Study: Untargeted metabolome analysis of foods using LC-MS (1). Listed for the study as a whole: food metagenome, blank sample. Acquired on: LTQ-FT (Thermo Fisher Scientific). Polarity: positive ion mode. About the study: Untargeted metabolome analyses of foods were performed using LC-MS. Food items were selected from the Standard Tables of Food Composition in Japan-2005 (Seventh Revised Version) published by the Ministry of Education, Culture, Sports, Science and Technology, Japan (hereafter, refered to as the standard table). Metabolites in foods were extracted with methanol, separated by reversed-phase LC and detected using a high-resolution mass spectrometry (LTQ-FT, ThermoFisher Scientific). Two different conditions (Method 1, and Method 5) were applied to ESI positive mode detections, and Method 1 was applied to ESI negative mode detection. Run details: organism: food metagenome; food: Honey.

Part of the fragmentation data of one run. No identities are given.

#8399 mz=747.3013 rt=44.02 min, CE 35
strong (>30%): 385.198 585.126
medium (5-30%): 335.073 367.252 404.181 423.290 525.620 567.332 607.597 656.943 665.239 707.445 729.223 730.833

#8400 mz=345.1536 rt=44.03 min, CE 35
strong (>30%): 165.042 182.887 183.963 200.847 201.927 292.097 309.897 328.275
medium (5-30%): 126.856 166.088 246.262 278.936 279.954 291.099

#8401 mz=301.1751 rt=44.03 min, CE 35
strong (>30%): 200.014 283.171 284.164
medium (5-30%): 120.004 164.052 182.035 237.140 255.000 265.154 266.192
weak (<5%): 134.120 136.020 166.099 184.060

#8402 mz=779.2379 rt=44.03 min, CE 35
strong (>30%): 417.109 617.188
medium (5-30%): 255.064 297.022 381.254 399.213 455.257 599.239 616.462 688.808 689.660 761.194
weak (<5%): 327.227 351.256

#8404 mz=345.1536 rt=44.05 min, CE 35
strong (>30%): 165.066 182.988 200.876 291.097 327.167
medium (5-30%): 126.984 245.250 309.164
weak (<5%): 108.891 137.052 144.994 154.908 273.211

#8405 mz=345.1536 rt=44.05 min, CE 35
strong (>30%): 182.911 183.981 201.939 292.041 310.145 328.115
medium (5-30%): 127.060 128.002 137.112 165.062 165.975 200.984 246.044 286.253

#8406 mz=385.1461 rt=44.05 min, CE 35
strong (>30%): 223.064 367.187
medium (5-30%): 295.091 325.226 349.281
weak (<5%): 277.104 337.260 368.222

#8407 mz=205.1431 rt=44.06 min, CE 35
strong (>30%): 186.935
medium (5-30%): 168.982
weak (<5%): 151.010

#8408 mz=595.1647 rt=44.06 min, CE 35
strong (>30%): 287.156 288.184 578.239
medium (5-30%): 271.205 272.155 352.358 415.809 434.129 443.463 449.108 449.918 559.407 560.223 577.233

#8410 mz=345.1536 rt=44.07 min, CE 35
strong (>30%): 182.914 200.914 290.965 327.085
medium (5-30%): 126.901 136.925 165.059 245.079 309.021
weak (<5%): 109.010 145.009 155.065 263.125 273.145

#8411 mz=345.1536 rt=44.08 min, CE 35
strong (>30%): 182.890 183.974 201.935 292.127 310.168 328.247
medium (5-30%): 126.973 165.213 166.066 200.854 246.166 255.963 337.058
weak (<5%): 127.977

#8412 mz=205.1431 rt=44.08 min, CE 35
strong (>30%): 186.940
medium (5-30%): 169.053
weak (<5%): 151.054

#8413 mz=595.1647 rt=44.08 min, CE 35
strong (>30%): 271.197 272.128 287.163 288.201 449.159 450.251 578.333
medium (5-30%): 434.146 506.084 523.814 542.561 549.656 569.449 577.575

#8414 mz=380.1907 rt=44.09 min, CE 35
strong (>30%): 346.074
medium (5-30%): 291.290 363.084
weak (<5%): 310.222 363.975

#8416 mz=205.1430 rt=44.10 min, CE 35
strong (>30%): 186.930
medium (5-30%): 169.057
weak (<5%): 151.060

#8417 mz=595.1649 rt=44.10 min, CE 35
strong (>30%): 271.151 287.206 288.036 450.259 577.394 578.299
medium (5-30%): 271.901 380.327 434.197 464.139 476.207 514.763 559.410 573.547

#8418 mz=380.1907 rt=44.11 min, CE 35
strong (>30%): 346.246
medium (5-30%): 291.256 363.231 364.400
weak (<5%): 200.980 293.108 301.188 303.136 335.114 337.182

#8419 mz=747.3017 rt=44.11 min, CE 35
strong (>30%): 282.896 416.141 457.387 586.259 654.642 657.983 721.480 729.630 730.418
medium (5-30%): 287.117 645.630 649.742 704.695 742.276

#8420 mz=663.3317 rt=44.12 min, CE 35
strong (>30%): 333.107 501.489 631.292 645.286
medium (5-30%): 239.211 432.277 445.053 464.405 536.323 569.376 609.636 618.120 627.155 635.329

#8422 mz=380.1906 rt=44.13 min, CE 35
strong (>30%): 291.181 346.171 363.108
medium (5-30%): 319.313 321.262 364.191
weak (<5%): 187.171 261.246 280.127 293.202 307.219 327.845 335.193 371.958

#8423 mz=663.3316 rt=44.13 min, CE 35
strong (>30%): 362.146 479.683 562.623 573.487 645.156
medium (5-30%): 204.042 399.133 403.214 407.204 483.221 554.651 619.435

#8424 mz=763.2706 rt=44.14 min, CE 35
strong (>30%): 601.227
medium (5-30%): 401.174 439.291
weak (<5%): 298.972 541.043 563.435 583.230 637.182 643.125 660.933 672.825 703.463

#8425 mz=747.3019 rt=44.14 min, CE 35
strong (>30%): 284.245 385.229 586.109 727.277
medium (5-30%): 251.165 265.107 386.062 633.449 688.223

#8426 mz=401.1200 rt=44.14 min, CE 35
strong (>30%): 198.146 382.254 383.232
medium (5-30%): 216.230 299.207 337.097 353.101 355.313 365.275 391.969
weak (<5%): 311.133 329.042 341.216 370.822

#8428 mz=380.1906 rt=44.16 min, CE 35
strong (>30%): 345.030
weak (<5%): 200.965 309.241 363.050

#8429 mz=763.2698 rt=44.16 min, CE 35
strong (>30%): 601.101
medium (5-30%): 401.306 643.034 703.188 745.327
weak (<5%): 329.077 400.689 439.363 481.235 511.200 600.181 673.233 733.669

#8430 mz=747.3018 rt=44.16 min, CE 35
strong (>30%): 385.139 386.317 586.414 637.117 679.839
medium (5-30%): 462.040 465.282 495.345 531.734 632.314 686.463 705.469 729.654 730.282

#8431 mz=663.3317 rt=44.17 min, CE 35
strong (>30%): 321.696 518.156 575.261 645.038
medium (5-30%): 416.998 494.421 501.414 503.434 515.272 543.403 551.569 562.518 619.076 646.209

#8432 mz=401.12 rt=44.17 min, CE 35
strong (>30%): 198.149 382.314 383.284
medium (5-30%): 199.136 216.017 299.076 310.948 329.116 354.227 364.303 365.304 389.440 392.461
weak (<5%): 384.036

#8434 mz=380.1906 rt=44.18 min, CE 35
strong (>30%): 345.052
medium (5-30%): 309.223 363.003
weak (<5%): 362.226

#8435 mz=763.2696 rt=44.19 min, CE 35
strong (>30%): 601.169
medium (5-30%): 401.131 439.423 541.135 643.148 673.208 703.065
weak (<5%): 311.164 340.978 371.303 442.920 481.233 511.207 694.215

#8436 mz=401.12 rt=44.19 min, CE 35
strong (>30%): 198.078 382.379 383.249
medium (5-30%): 180.142 199.149 239.225 259.129 268.158 320.367 323.366 337.180 340.965 354.741 392.021

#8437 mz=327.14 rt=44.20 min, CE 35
strong (>30%): 309.249
medium (5-30%): 127.013 164.941 182.926 245.142 251.219 278.716 291.092
weak (<5%): 137.094 145.823 225.200 267.065 273.195

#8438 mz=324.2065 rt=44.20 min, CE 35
strong (>30%): 268.272
weak (<5%): 212.163 306.296

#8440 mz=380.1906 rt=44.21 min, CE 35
strong (>30%): 345.152
medium (5-30%): 309.303 363.006
weak (<5%): 200.905 308.663 362.388

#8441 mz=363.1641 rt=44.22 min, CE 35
strong (>30%): 344.309 345.248
medium (5-30%): 201.006 246.872 272.244 299.191 308.207 308.945 313.114 317.131 327.275 335.345 345.980 353.841

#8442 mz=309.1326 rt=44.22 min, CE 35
strong (>30%): 291.056
medium (5-30%): 137.024 161.056 163.077 165.070 182.975 215.148 217.144 227.138 245.101 263.125 273.169
weak (<5%): 199.030 219.183

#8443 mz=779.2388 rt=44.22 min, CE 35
strong (>30%): 417.042 418.153 617.301 618.030 762.183
medium (5-30%): 297.108 326.970 327.970 356.943 399.090 400.219 600.302 618.636 720.272

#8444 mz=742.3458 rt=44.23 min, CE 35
strong (>30%): 481.987 531.163 559.581 581.314 669.859 676.627 683.107 725.256 726.599
medium (5-30%): 520.797 564.346 582.479 679.008 707.400

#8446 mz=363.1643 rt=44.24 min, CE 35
strong (>30%): 345.075
medium (5-30%): 303.093 309.186 317.247 319.030 327.371 344.005 346.198 353.969
weak (<5%): 199.004 203.063 215.945 258.217 299.149

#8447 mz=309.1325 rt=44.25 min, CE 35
strong (>30%): 290.987
medium (5-30%): 163.048 164.963 183.040 215.147
weak (<5%): 137.095 161.130 199.132 217.115 218.933 227.069 245.133 263.056 273.146

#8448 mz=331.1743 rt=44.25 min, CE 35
strong (>30%): 150.935 168.914 295.188 313.113
medium (5-30%): 109.010 122.994 126.974 133.037 186.917 231.142 259.193 277.129 284.993 314.137

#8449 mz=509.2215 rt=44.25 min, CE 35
strong (>30%): 311.172 347.156 491.254
medium (5-30%): 294.223 310.246 329.122 386.944 455.172 463.566 473.220 486.919 490.299
weak (<5%): 450.744 492.169

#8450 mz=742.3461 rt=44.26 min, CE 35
strong (>30%): 581.193 628.019 725.128
medium (5-30%): 217.868 297.056 356.967 401.305 414.208 518.512 528.238 563.783 623.355 684.629 715.128

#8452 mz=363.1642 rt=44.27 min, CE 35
strong (>30%): 309.133 345.190 354.652
medium (5-30%): 206.061 236.957 273.744 299.106 300.700 303.359 317.027 318.167 327.181 346.133 353.772

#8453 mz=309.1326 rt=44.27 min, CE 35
strong (>30%): 291.069
medium (5-30%): 163.054 165.069 183.099 217.086 245.206
weak (<5%): 137.070 148.962 161.066 171.168 215.230 219.137 263.122 273.081

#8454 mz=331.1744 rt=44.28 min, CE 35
strong (>30%): 169.041 295.218 313.090
medium (5-30%): 123.072 126.964 144.842 150.842 186.986 259.269
weak (<5%): 96.996 133.122 231.159 277.068 286.301

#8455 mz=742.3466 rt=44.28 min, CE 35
strong (>30%): 683.275 725.191 725.797 732.209
medium (5-30%): 489.465 569.186 581.267 582.135 623.477 639.577 684.738 707.303 710.628 718.887

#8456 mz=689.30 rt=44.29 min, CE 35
strong (>30%): 653.238 671.048 671.669
medium (5-30%): 345.225 356.868 386.225 488.434 509.482 519.126 527.158 539.233 556.631 617.511 628.939

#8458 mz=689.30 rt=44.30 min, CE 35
strong (>30%): 412.957 527.271 648.779 671.297
medium (5-30%): 327.218 417.229 453.183 509.283 519.920 574.106 629.493 645.516 646.819 672.652

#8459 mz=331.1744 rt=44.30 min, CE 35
strong (>30%): 168.957 186.940 295.079 313.119
medium (5-30%): 109.056 123.018 126.908 133.032 144.896 150.887 231.062 259.074 277.084 314.168

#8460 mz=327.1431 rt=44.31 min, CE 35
strong (>30%): 309.186
medium (5-30%): 127.043 137.079 164.936 182.958 250.877 291.056
weak (<5%): 118.992 160.921 200.968 213.155 225.072 227.220 270.182

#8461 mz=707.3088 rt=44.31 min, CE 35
strong (>30%): 689.381
medium (5-30%): 327.149 344.425 385.383 403.157 455.115 487.680 525.733 527.437 544.313 545.135 617.318 641.626 684.063

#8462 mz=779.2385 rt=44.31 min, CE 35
strong (>30%): 356.918 358.031 416.991 418.027 616.815 617.969 720.215
medium (5-30%): 297.034 298.018 399.175 660.348 719.300 761.362 762.289

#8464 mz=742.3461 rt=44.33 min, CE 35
strong (>30%): 724.414
medium (5-30%): 268.215 356.026 367.683 466.134 504.363 512.286 573.349 588.625 616.174 696.188 706.235 725.184 726.292

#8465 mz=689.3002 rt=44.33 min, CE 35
strong (>30%): 671.239
medium (5-30%): 309.091 327.108 377.361 417.145 517.658 541.458 560.246 596.949 629.313 630.989 653.469 672.198 680.050

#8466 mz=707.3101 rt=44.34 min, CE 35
strong (>30%): 337.418 414.793 415.496 417.159 468.363 493.109 515.214 539.649 545.487 576.535 637.407 649.541 660.927 689.536

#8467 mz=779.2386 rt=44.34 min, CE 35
strong (>30%): 416.654 417.385 418.242 618.021 720.158
medium (5-30%): 297.082 298.125 356.949 358.216 399.103 400.166 617.160 761.409 762.431

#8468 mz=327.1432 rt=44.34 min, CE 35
strong (>30%): 309.136
medium (5-30%): 126.864 136.967 164.967 183.057 225.149 291.045
weak (<5%): 109.011 154.969 201.163 245.224 263.227 269.251 281.146

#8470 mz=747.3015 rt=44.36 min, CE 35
strong (>30%): 385.265 585.182
medium (5-30%): 325.078 423.317 465.067 567.488 627.229 687.057 728.725 729.393
weak (<5%): 265.173 402.384 657.092 711.405

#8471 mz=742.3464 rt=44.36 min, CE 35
strong (>30%): 340.380 580.592 608.388
medium (5-30%): 530.223

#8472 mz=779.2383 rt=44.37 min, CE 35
strong (>30%): 356.980 417.133 616.977 719.035
medium (5-30%): 297.020 327.041 399.191 557.142 599.039 658.931 761.193
weak (<5%): 251.097 255.048 339.178

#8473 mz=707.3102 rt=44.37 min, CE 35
strong (>30%): 326.996 419.270 647.539 689.469 690.505

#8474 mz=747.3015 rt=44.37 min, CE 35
strong (>30%): 731.074
medium (5-30%): 369.257 387.017 440.976 513.104 531.021 533.459 587.447 658.971 677.309 689.367 695.026 712.929
weak (<5%): 289.324

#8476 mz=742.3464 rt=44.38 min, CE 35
strong (>30%): 534.372 624.982 706.361 724.525
medium (5-30%): 458.337 489.513 508.579 530.100 544.514 580.680 602.687 634.440 721.002 723.393

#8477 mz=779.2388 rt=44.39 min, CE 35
strong (>30%): 357.003 416.958 616.981
medium (5-30%): 297.154 327.080 399.142 557.143 599.073 658.895 719.096 760.954
weak (<5%): 251.096 254.981 381.252

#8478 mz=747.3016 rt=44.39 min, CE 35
strong (>30%): 385.220 585.258 687.178
medium (5-30%): 223.160 325.060 336.335 380.011 423.417 525.087 584.349 728.503 729.278 734.476 739.041

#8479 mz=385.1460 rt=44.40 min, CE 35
strong (>30%): 223.096 295.194 325.169 367.217
medium (5-30%): 265.102
weak (<5%): 277.079 307.173 326.234 349.318 355.268

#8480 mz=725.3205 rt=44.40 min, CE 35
strong (>30%): 546.209 562.775 563.455 565.112 583.790 677.167 706.499 707.245
medium (5-30%): 514.892 544.274 555.138 670.405 682.464 683.875

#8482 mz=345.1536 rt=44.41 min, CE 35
strong (>30%): 182.924 200.905 291.057 327.278
medium (5-30%): 127.035 164.949 245.112 309.093
weak (<5%): 109.010 119.066 137.039 155.108 263.064 273.160

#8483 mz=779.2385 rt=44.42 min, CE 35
strong (>30%): 357.029 417.013 617.000 719.082
medium (5-30%): 255.129 297.071 326.982 381.136 399.067 557.147 599.109 658.952 761.280
weak (<5%): 649.278

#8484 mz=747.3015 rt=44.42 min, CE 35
strong (>30%): 385.244 585.164
medium (5-30%): 232.200 295.242 313.047 442.211 522.256 525.141 643.108 675.513 703.315 711.372 728.962 738.045

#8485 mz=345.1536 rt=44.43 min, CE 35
strong (>30%): 182.933 184.004 291.961 328.116
medium (5-30%): 126.930 165.014 166.062 200.878 201.951 246.006 274.106 291.063 310.259 327.310

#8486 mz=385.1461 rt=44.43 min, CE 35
strong (>30%): 223.079 295.157 325.152 367.123
medium (5-30%): 265.065
weak (<5%): 326.148

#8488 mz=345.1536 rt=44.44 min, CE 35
strong (>30%): 182.939 200.932 291.053 327.097
medium (5-30%): 127.009 136.913 165.008 245.166 309.159
weak (<5%): 109.022 155.022 263.174 273.180 278.909

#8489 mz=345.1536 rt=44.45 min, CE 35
strong (>30%): 183.927 328.025
medium (5-30%): 164.926 166.079 183.004 200.879 201.946 291.071 292.077 310.176
weak (<5%): 126.963 128.009 246.166 279.698

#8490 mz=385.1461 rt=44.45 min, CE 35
strong (>30%): 223.146 325.161 367.147
medium (5-30%): 265.161 295.206
weak (<5%): 277.096 326.082 336.766 349.352

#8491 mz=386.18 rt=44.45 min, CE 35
strong (>30%): 223.120 282.259 285.168 295.122 308.084 325.192 326.158 350.152 367.311 368.210
medium (5-30%): 125.914 168.008 182.923 296.196

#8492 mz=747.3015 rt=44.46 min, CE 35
strong (>30%): 387.127 587.194 713.176 731.219
medium (5-30%): 285.232 368.914 425.346 459.002 569.275 586.513 659.214 677.280 689.371 695.191

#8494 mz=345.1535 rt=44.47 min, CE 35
strong (>30%): 165.057 182.950 200.949 291.077 327.106
medium (5-30%): 127.002 245.119 309.132
weak (<5%): 109.015 137.069 154.905 263.148 273.124

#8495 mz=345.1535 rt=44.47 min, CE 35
strong (>30%): 182.930 183.962 201.947 292.027 328.180
medium (5-30%): 126.991 166.066 200.849 246.143 310.106 332.769
weak (<5%): 127.981 165.081 263.933

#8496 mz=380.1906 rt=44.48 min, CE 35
strong (>30%): 310.111 346.067 363.701
medium (5-30%): 291.040 345.012 362.934
weak (<5%): 184.125 201.256 202.259 218.798 282.229 327.805 335.882 341.339

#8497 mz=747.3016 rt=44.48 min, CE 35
strong (>30%): 387.159 587.273 713.196 731.117
medium (5-30%): 297.252 369.183 569.103 586.525 629.240 641.218 659.100 677.248 689.147 695.139

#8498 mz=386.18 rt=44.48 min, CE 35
strong (>30%): 282.197 285.114 308.192 326.219 350.195 368.154
medium (5-30%): 125.999 165.024 167.953 182.897 224.193 290.260 296.259 325.269

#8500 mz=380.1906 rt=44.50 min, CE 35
strong (>30%): 310.255 346.177 363.977
medium (5-30%): 291.123 345.414 363.175
weak (<5%): 313.953 327.978

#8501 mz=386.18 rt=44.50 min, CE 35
strong (>30%): 282.112 285.161 325.192 326.229 350.245 368.189
medium (5-30%): 168.044 182.970 200.933 223.053 295.166 296.052 308.128 367.250

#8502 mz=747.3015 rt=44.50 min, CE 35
strong (>30%): 386.380 586.128 730.514
medium (5-30%): 236.005 325.118 424.353 530.251 568.404 627.410 637.328 657.779 664.382 666.785 686.401

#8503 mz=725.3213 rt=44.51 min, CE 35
strong (>30%): 562.771 681.615 706.352 707.294
medium (5-30%): 241.064 317.083 472.426 563.579 581.024 610.366 662.420 697.934 708.488 718.800

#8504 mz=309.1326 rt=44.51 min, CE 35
strong (>30%): 291.158 292.142
medium (5-30%): 137.035 149.001 163.092 165.067 165.992 186.966 215.107 216.197 218.083 234.111 246.202 264.165

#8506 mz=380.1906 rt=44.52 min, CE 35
strong (>30%): 309.751 310.352 346.165 363.780
medium (5-30%): 291.225 344.668 362.841
weak (<5%): 147.968 185.990 371.168

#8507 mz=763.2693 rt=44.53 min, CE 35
strong (>30%): 601.153 643.240 703.230
medium (5-30%): 340.944 401.107 439.244 541.320 583.284 745.243
weak (<5%): 239.085 298.991 329.215 481.149 673.195
